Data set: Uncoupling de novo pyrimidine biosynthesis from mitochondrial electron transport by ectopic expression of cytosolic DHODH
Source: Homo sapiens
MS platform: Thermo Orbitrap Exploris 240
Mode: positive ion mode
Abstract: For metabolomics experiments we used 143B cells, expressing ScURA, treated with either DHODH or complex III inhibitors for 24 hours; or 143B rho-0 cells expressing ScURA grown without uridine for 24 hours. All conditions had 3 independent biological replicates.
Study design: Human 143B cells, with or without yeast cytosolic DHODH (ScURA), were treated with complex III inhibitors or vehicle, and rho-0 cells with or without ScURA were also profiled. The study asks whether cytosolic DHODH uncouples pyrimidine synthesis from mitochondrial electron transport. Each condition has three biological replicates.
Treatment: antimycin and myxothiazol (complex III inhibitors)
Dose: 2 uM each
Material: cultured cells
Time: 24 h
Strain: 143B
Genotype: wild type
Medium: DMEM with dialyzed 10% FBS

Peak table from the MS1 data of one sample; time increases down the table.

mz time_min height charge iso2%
813.276 8.38 8.8e4 - -
340.028 8.38 8.1e4 - -
325.113 8.39 1.4e6 1 -
446.187 8.39 5.4e5 1 -
86.060 8.39 2.6e5 - -
870.038 8.39 2.1e5 - -
838.282 8.39 2.1e5 - -
127.039 8.39 1.6e5 - -
813.516 8.39 1.5e5 - -
861.363 8.39 1.4e5 - -
339.264 8.39 1.1e5 - -
799.981 8.39 1.0e5 - -
835.448 8.39 9.9e4 - -
519.179 8.39 9.8e4 - -
257.153 8.39 8.4e4 - -
231.098 8.41 8.8e5 1 -
173.021 8.41 3.9e5 - -
841.367 8.41 1.7e5 - -
212.088 8.41 1.4e5 - -
418.156 8.41 1.2e5 - -
650.207 8.41 1.0e5 - -
350.290 8.41 9.9e4 - -
780.104 8.41 9.3e4 - -
312.165 8.41 8.6e4 - -
163.060 8.42 7.5e5 - -
241.031 8.42 2.3e5 - -
85.028 8.42 2.3e5 - -
838.199 8.42 1.9e5 - -
836.947 8.42 1.6e5 - -
93.541 8.42 1.6e5 - -
721.817 8.42 1.6e5 - -
462.182 8.42 1.5e5 - -
342.140 8.42 1.4e5 - -
426.992 8.42 1.0e5 - -
237.196 8.42 8.0e4 - -
190.107 8.44 1.3e6 1 -
388.181 8.44 1.2e6 1 -
276.119 8.44 1.1e6 1 -
67.566 8.44 6.2e5 - -
777.572 8.44 4.3e5 - -
